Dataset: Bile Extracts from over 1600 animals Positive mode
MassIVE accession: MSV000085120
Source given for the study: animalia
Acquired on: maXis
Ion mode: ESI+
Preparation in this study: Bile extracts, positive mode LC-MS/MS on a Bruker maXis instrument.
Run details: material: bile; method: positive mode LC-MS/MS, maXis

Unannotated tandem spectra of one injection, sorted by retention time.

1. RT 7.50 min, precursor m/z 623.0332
269.9432, 53
274.9247, 62
287.9225, 52
289.9459, 125
311.9515, 132
329.9472, 74
331.9552, 125
349.9613, 43
351.9560, 137
391.9739, 62
393.9722, 356
394.9647, 53
395.9755, 47
413.9764, 173
415.9771, 115
416.9611, 51
455.9866, 301
457.9852, 85
475.9911, 331
477.9832, 440
478.9892, 74
540.0063, 999
541.0078, 104
558.0196, 328
559.0100, 43
623.0353, 984

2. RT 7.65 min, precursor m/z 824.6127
158.0909, 52
201.1588, 111
321.2583, 75
327.1936, 52
327.2205, 97
339.2458, 72
339.2665, 95
357.2764, 85
414.2990, 999
415.2124, 61
415.3008, 273
416.3127, 66

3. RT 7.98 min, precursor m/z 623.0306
186.9596, 44
191.9584, 49
226.9575, 56
245.9397, 48
248.9829, 59
267.9424, 59
287.9438, 87
289.9482, 117
290.9206, 55
291.9440, 97
292.9301, 48
311.9476, 49
327.9622, 45
329.9312, 62
329.9632, 85
331.9576, 151
333.9488, 92
334.9297, 49
351.9582, 96
353.9552, 48
373.9663, 81
375.9772, 46
391.9904, 64
393.9771, 171
413.9645, 159
415.9705, 145
416.9704, 56
455.9784, 159
456.9835, 45
457.9913, 61
475.9948, 245
477.9890, 290
540.0066, 999
541.0172, 80
558.0115, 383
623.0315, 740

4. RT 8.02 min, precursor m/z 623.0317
125.9964, 74
226.9513, 48
267.9475, 46
287.9443, 112
289.9442, 77
290.9265, 49
291.9427, 87
329.2460, 148
329.9504, 51
331.9530, 171
351.9562, 116
352.9407, 82
353.9503, 67
371.9724, 50
373.9539, 45
393.9641, 277
394.9566, 78
395.9630, 55
411.9854, 51
413.9377, 46
413.9820, 146
415.9740, 162
455.9924, 218
457.9822, 93
475.9858, 187
477.9017, 62
477.9923, 389
478.9912, 45
493.9951, 64
539.9330, 117
540.0108, 999
541.0126, 128
557.9476, 66
558.0160, 274
559.0103, 61
623.0295, 839

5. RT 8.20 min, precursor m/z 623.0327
158.9649, 60
204.9750, 123
216.9293, 97
226.9533, 84
245.9258, 157
248.9830, 66
274.9321, 66
287.9467, 87
289.9366, 170
290.9238, 95
291.9436, 102
329.9524, 66
331.9536, 245
351.9558, 115
353.9540, 125
393.9427, 251
393.9718, 249
395.9721, 132
413.9781, 176
415.9699, 155
416.9537, 91
455.9160, 104
455.9869, 260
457.9853, 97
475.9934, 390
476.9853, 70
477.9867, 439
478.9746, 76
493.9885, 69
495.9979, 66
539.8737, 151
540.0020, 999
540.9590, 72
541.0081, 114
558.0148, 400
623.0364, 979

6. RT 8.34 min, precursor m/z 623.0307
125.9950, 60
158.9691, 132
182.9758, 45
204.9791, 63
206.9668, 42
216.9221, 131
226.9486, 127
245.9431, 57
248.9834, 80
269.9288, 42
287.9470, 92
289.9360, 41
292.9425, 56
329.9615, 114
331.9532, 220
333.9584, 119
349.9673, 85
351.9573, 162
371.9724, 61
373.9626, 62
393.9684, 336
395.9662, 63
411.9832, 87
413.9741, 237
415.9767, 89
433.9868, 52
455.9849, 236
475.9943, 198
476.9889, 46
477.9932, 452
539.8802, 50
540.0056, 985
541.0228, 81
558.0054, 315
559.0468, 41
623.0308, 999

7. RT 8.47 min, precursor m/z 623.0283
100.0025, 76
158.9675, 104
216.9221, 108
218.9149, 91
226.9529, 174
245.9396, 67
267.9350, 75
269.9301, 62
289.9418, 100
290.9176, 78
309.9499, 86
311.9441, 62
331.9507, 235
333.9497, 149
349.9621, 73
351.9617, 119
352.8664, 65
353.9451, 69
354.9446, 95
373.9630, 74
393.9734, 249
395.9644, 102
413.9744, 162
415.9361, 101
415.9734, 119
455.9829, 300
475.9833, 275
477.9923, 416
493.9960, 80
540.0082, 975
541.0085, 196
558.0153, 478
559.0170, 89
602.0263, 62
621.4088, 69
623.0286, 999

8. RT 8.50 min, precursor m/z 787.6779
146.9857, 75
158.9677, 40
174.9554, 57
184.0746, 999
185.0769, 87
200.9557, 112
226.9427, 50
242.9151, 52
310.9236, 75
378.9102, 100
446.8052, 44
784.5861, 52

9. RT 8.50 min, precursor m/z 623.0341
158.9616, 80
200.9521, 97
208.9696, 70
216.9015, 89
216.9294, 95
226.9509, 111
244.9230, 67
266.9288, 117
269.9406, 96
289.9090, 67
289.9467, 137
290.9275, 115
290.9698, 67
331.9514, 299
332.9461, 65
333.9659, 86
351.9644, 118
352.9515, 125
391.9593, 76
393.9210, 65
393.9729, 197
413.9723, 286
415.9651, 140
455.9417, 79
455.9915, 167
457.9811, 107
475.9502, 76
475.9935, 330
477.9799, 429
539.9033, 121
540.0054, 999
541.0001, 79
557.9223, 73
558.0172, 349
559.0148, 129
623.0322, 804

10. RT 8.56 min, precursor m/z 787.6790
124.9882, 48
146.9838, 102
158.9595, 64
174.9505, 73
184.0741, 999
185.0750, 59
200.9569, 90
226.9451, 92
242.9447, 60
270.9716, 56
310.9283, 120
378.9069, 63

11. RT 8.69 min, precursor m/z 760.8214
158.9630, 63
184.0215, 58
184.0737, 999
200.9547, 91
216.9212, 215
218.9234, 66
226.9533, 515
252.8811, 59
284.9058, 61
352.8699, 64
354.8925, 62
357.1863, 44
414.3000, 49
420.8864, 65
421.8973, 47
454.2654, 55
454.3084, 75
476.2710, 46
758.5340, 77

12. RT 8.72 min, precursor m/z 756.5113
135.0051, 44
158.9691, 60
184.0751, 115
216.9249, 72
226.9545, 130
242.9441, 47
476.2760, 999
477.2791, 319
478.2800, 53
754.5164, 47
756.5152, 539

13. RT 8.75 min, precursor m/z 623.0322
134.9902, 81
158.9642, 239
200.9512, 78
216.9272, 311
226.9577, 209
284.8115, 83
285.9582, 74
287.9487, 72
289.9468, 136
290.0161, 67
290.9267, 68
291.9460, 65
292.9248, 107
329.9608, 66
331.9400, 133
351.9575, 147
352.9411, 113
373.9776, 111
393.9547, 205
394.9319, 86
413.9774, 154
414.9813, 107
415.9770, 252
455.9865, 167
475.9830, 158
476.9967, 77
477.9828, 342
478.9694, 145
495.9885, 79
539.7673, 76
539.8936, 131
540.0040, 999
541.0184, 100
557.9495, 72
558.0145, 355
623.0300, 706

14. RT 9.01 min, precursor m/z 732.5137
135.0055, 93
158.9654, 140
174.9529, 44
184.0833, 45
190.9292, 43
200.9540, 94
216.9212, 58
226.9566, 160
336.9231, 41
414.3120, 48
436.2836, 82
454.2158, 164
454.2863, 999
476.2713, 360
477.2609, 109
661.5148, 41
732.5088, 151

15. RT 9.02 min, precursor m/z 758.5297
158.9614, 53
184.0759, 91
200.9573, 108
216.9217, 164
218.9211, 48
226.9506, 169
420.8818, 43
476.2747, 999
477.2740, 197
478.2782, 77
758.5308, 401

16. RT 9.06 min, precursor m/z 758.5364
104.1121, 48
135.0041, 53
158.9639, 59
184.0734, 239
200.9545, 141
216.9243, 394
218.9227, 70
226.8921, 46
226.9521, 468
227.9571, 55
310.9174, 40
336.9349, 74
352.8082, 61
352.9058, 141
420.8798, 74
476.1471, 45
476.1811, 83
476.2751, 999
477.2779, 285
758.5444, 278

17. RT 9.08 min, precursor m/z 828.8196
135.0052, 104
157.1124, 51
158.9685, 330
184.0710, 166
200.9508, 145
216.9243, 471
218.9152, 97
218.9694, 54
226.9514, 999
227.9544, 81
242.9402, 63
270.9630, 68
281.0044, 65
284.9225, 63
286.9720, 52
294.9496, 57
310.9338, 67
352.9006, 198
354.8813, 59
359.0205, 54
362.8446, 54
362.9161, 152
420.8073, 110
420.8816, 195
430.9242, 94
448.8778, 60
476.2719, 170
477.2924, 51
489.3035, 60
490.8658, 78
691.4783, 58
758.4216, 52
758.4703, 78
758.5372, 170
759.5218, 98
760.5708, 57

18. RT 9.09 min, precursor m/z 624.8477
158.9650, 85
200.9530, 115
216.9246, 90
226.9195, 40
226.9538, 204
393.9737, 52
413.9731, 54
475.9922, 47
477.9755, 54
540.0020, 82
541.0077, 45
558.0149, 72
622.0321, 999
623.0379, 232

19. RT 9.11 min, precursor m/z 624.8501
158.9694, 84
200.9536, 62
216.9237, 180
226.9518, 233
331.9604, 68
351.9606, 59
393.9675, 76
455.9709, 60
477.9966, 140
540.0070, 217
541.0164, 41
558.0277, 65
621.9218, 99
622.0333, 999
623.0314, 163

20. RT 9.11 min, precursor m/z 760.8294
140.0700, 47
158.9638, 174
162.0578, 43
184.0769, 327
200.9506, 169
216.9229, 483
218.8909, 66
218.9320, 56
226.9525, 999
284.9192, 73
285.9315, 55
286.0356, 58
291.9042, 47
294.9392, 55
311.8175, 46
336.9246, 103
350.1497, 41
352.8918, 322
352.9413, 61
362.9287, 114
425.1900, 42
430.8748, 43
476.2704, 264
477.2746, 65
625.3934, 43
758.5448, 131

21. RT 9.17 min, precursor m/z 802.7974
135.0015, 120
158.9703, 152
174.9592, 47
184.0755, 169
200.9134, 82
200.9562, 471
202.9494, 50
216.9219, 70
218.9207, 119
226.9506, 999
227.9506, 102
238.9619, 46
239.0897, 53
245.9603, 49
270.9767, 71
283.9910, 58
291.0512, 45
294.9299, 91
326.8649, 68
326.8933, 95
336.8917, 90
336.9285, 95
362.9242, 133
394.8896, 73
396.9535, 50
404.9259, 48
430.9257, 85
437.1595, 74
462.8761, 126
529.7765, 47
745.4771, 59

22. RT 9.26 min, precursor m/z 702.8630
158.9654, 428
200.9521, 127
226.9498, 999
227.9423, 42
294.9368, 114
362.8625, 70
362.9243, 90

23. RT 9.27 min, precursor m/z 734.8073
135.0001, 152
158.9671, 375
184.0780, 61
200.9513, 576
216.9153, 91
226.9516, 999
258.9236, 77
260.9116, 137
270.9780, 92
294.9228, 73
310.9343, 69
320.8561, 93
326.8930, 143
336.9106, 89
352.9603, 69
378.9071, 67
430.9147, 97
454.3028, 75
460.8527, 93
461.1872, 57

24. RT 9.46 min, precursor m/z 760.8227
158.9662, 287
184.0713, 66
200.9509, 156
216.9217, 576
218.9182, 58
226.9511, 999
227.9541, 42
233.8923, 41
284.8777, 48
294.9352, 70
336.9155, 44
352.9014, 146
354.8798, 40
362.9367, 67
420.8841, 95
430.9152, 86
476.2235, 80
476.2688, 97
477.2935, 79

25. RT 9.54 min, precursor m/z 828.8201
134.9980, 57
158.9644, 258
200.9538, 155
216.8912, 76
216.9237, 522
218.8815, 58
218.9150, 166
226.9097, 97
226.9513, 999
227.9149, 43
270.9728, 73
281.0129, 45
284.9110, 90
294.9424, 139
317.2119, 44
328.8854, 46
329.2390, 45
336.8931, 50
336.9287, 90
340.9649, 49
348.8959, 44
352.9018, 217
354.8924, 138
362.9335, 110
402.9487, 42
410.8585, 54
420.8612, 101
420.8889, 162
421.8807, 45
422.8719, 48
430.9066, 153
446.8647, 46
465.2018, 44
488.8739, 131
526.2469, 100
536.8761, 46

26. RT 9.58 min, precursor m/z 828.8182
158.9682, 342
200.9497, 299
216.9225, 436
217.1162, 68
218.9064, 101
226.9518, 999
227.9527, 91
228.9619, 53
230.0039, 63
271.9740, 63
284.9251, 55
285.9147, 53
286.9472, 86
294.9363, 120
316.8706, 53
318.8658, 56
336.9183, 96
352.8487, 60
352.9001, 280
354.8432, 57
355.9032, 60
362.9200, 162
419.2584, 60
420.8109, 53
420.8598, 184
421.8970, 60
422.0015, 63
422.8706, 95
430.9083, 157
465.2751, 56
474.9185, 54
488.8769, 72
510.8541, 62
539.4141, 67
607.6451, 53
761.4879, 57

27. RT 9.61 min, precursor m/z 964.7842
135.0116, 71
136.0088, 58
158.9602, 94
162.0542, 87
200.9505, 161
216.9211, 289
218.9206, 104
226.9515, 999
236.1680, 63
270.9750, 85
284.0017, 56
294.9359, 98
318.1681, 55
336.9232, 165
352.8982, 291
354.8970, 127
362.8603, 63
362.9234, 162
385.9128, 62
404.9247, 72
420.8907, 279
422.8580, 60
422.8883, 97
422.9527, 64
430.9066, 228
488.8597, 113
498.9025, 109
556.8164, 65
556.8663, 87
560.7896, 62
566.9000, 58
598.8478, 66
614.7041, 58
624.8431, 121

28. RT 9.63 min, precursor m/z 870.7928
134.0140, 48
135.0086, 61
158.9458, 84
158.9620, 131
190.9212, 58
200.9563, 160
216.8938, 60
216.9286, 114
218.9269, 50
226.9497, 999
227.9081, 42
227.9594, 62
244.9393, 50
270.9711, 105
284.8921, 59
284.9175, 43
326.8966, 111
327.2301, 49
336.9352, 158
352.8995, 60
362.9224, 182
363.9186, 43
394.8849, 75
396.8760, 45
404.8885, 49
422.8666, 43
430.8742, 119
430.9218, 107
460.1933, 42
462.8721, 45
472.9037, 45
490.8635, 47
514.8347, 47
532.8536, 55
769.7437, 43
828.7690, 43

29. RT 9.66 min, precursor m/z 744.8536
135.0047, 223
158.9602, 83
200.9536, 999
201.9586, 56
216.9247, 105
226.9177, 45
226.9515, 276
270.9814, 176
336.8769, 66
336.9199, 264
404.9280, 47
422.8857, 48
472.9063, 43

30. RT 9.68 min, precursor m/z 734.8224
135.0069, 109
156.9574, 49
158.9654, 152
176.0578, 64
190.9280, 73
200.8963, 47
200.9517, 370
216.9217, 111
226.9517, 999
244.9866, 56
256.9568, 64
257.9641, 48
260.9491, 48
270.9740, 150
283.1363, 51
294.9426, 55
322.2950, 51
326.9064, 60
327.1994, 62
354.7846, 50
362.9330, 73
394.8943, 57

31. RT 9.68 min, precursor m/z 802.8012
135.0016, 128
158.9647, 146
200.9542, 255
216.9283, 79
226.9058, 63
226.9506, 999
262.9408, 41
270.9833, 149
294.9343, 49
324.9964, 55
327.9020, 44
336.9180, 128
362.9272, 162
394.8738, 65
404.9092, 74
420.8882, 57
430.9181, 77
530.8670, 43
668.8237, 43

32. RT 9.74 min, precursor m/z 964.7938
135.0000, 66
158.9661, 430
200.9525, 171
216.9247, 250
226.9074, 81
226.9493, 999
243.9224, 67
252.9591, 70
270.9739, 78
284.9084, 93
284.9959, 59
287.9673, 68
294.9308, 225
326.8959, 68
336.9075, 76
352.9027, 131
354.9041, 80
362.9232, 325
404.9223, 115
420.8817, 472
421.2176, 62
422.8772, 223
424.9017, 57
430.8594, 77
430.9209, 124
437.1981, 87
465.2126, 110
488.8612, 167
490.8414, 65
540.8757, 58
552.9822, 68
556.8047, 66
556.8566, 186
626.8189, 57
694.8225, 60
706.1879, 66

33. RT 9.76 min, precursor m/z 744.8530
135.0064, 113
158.9631, 85
159.9742, 45
175.0035, 41
200.8811, 47
200.9078, 120
200.9543, 999
216.9221, 48
218.9206, 48
226.9513, 405
243.9364, 49
268.9292, 48
270.9796, 184
336.9274, 322
404.9290, 41
420.8778, 41
430.8980, 44
474.2748, 40

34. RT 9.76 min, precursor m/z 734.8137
158.9652, 273
176.0696, 62
200.9532, 306
216.9169, 78
226.8734, 52
226.9020, 63
226.9516, 999
227.9538, 69
243.9450, 48
260.9542, 65
262.9587, 44
268.9600, 41
270.9427, 52
270.9735, 71
294.9391, 47
298.0244, 51
310.9269, 55
324.8806, 49
326.8920, 50
326.9456, 47
328.8815, 42
336.9248, 106
362.9203, 86
363.2042, 44
394.8782, 81
396.1989, 40
460.9440, 49

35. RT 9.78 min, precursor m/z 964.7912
146.9767, 58
158.9673, 368
162.0535, 90
200.9516, 79
216.9279, 333
218.9048, 83
226.9538, 999
227.9607, 84
242.0607, 57
250.1983, 59
270.9745, 161
294.9294, 112
298.0417, 78
329.2362, 68
336.9277, 90
352.8936, 150
354.9053, 86
362.8524, 58
362.9223, 140
383.1425, 59
386.1394, 58
404.9148, 87
420.8882, 241
422.0228, 58
422.8745, 96
430.8549, 85
430.9046, 111
437.1483, 58
488.8678, 124
488.9051, 71
490.9239, 68
498.8967, 71
556.8524, 89
558.8930, 58
624.8302, 58
692.8265, 104

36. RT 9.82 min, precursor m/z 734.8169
134.0238, 56
135.0018, 86
158.9670, 231
163.0523, 54
190.9174, 69
192.9339, 49
198.1266, 62
200.9519, 363
216.9026, 49
216.9301, 105
218.8985, 49
226.9519, 999
227.9570, 63
233.9127, 46
260.8965, 97
270.9769, 149
294.9335, 105
326.2006, 57
326.8898, 59
328.8943, 53
336.8649, 57
337.8836, 50
350.8307, 49
362.9240, 203
394.8816, 94
430.9135, 57
459.1113, 48
464.8878, 52
673.4897, 49
691.5026, 49

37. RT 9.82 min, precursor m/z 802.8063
135.0093, 101
158.9623, 182
200.9534, 198
201.9522, 47
216.9214, 75
218.9165, 52
226.9498, 999
260.9610, 51
271.9735, 52
294.9318, 97
324.8995, 56
326.8760, 60
328.8970, 92
336.9200, 55
352.8889, 95
362.9116, 85
392.8835, 40
394.8734, 77
404.9134, 56
420.8915, 44
527.3948, 48
622.4917, 51

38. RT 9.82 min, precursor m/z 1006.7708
158.9649, 130
200.9273, 44
200.9542, 283
216.9284, 103
226.9503, 999
270.9768, 107
286.9689, 45
294.9335, 176
326.8897, 73
326.9116, 63
328.8946, 60
336.9243, 119
339.9324, 44
346.8290, 46
354.9016, 54
362.9280, 234
378.8942, 46
392.8896, 55
394.8683, 58
430.8586, 67
430.9148, 299
464.8761, 120
465.2269, 72
472.9080, 82
496.8756, 45
498.8680, 66
516.5870, 48
528.9669, 46
532.8961, 80
540.8940, 82
566.8707, 50
566.9068, 50
598.8483, 87
666.8071, 45
668.7987, 45
698.7577, 45

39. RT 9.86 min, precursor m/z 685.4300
226.9512, 9
685.4307, 999

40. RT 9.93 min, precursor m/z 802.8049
138.1049, 45
158.9412, 107
158.9718, 142
162.0085, 43
174.9544, 67
176.0700, 66
184.0735, 42
200.9308, 62
200.9580, 161
216.9245, 115
218.9219, 77
226.8949, 94
226.9514, 999
227.9433, 53
243.9412, 44
256.9108, 43
270.9660, 243
271.9862, 51
281.0621, 50
294.9439, 161
324.8722, 43
326.8884, 83
336.9224, 142
352.8450, 41
352.9035, 49
362.8896, 71
362.9293, 176
394.8766, 70
404.9081, 97
430.9060, 103
462.8331, 66
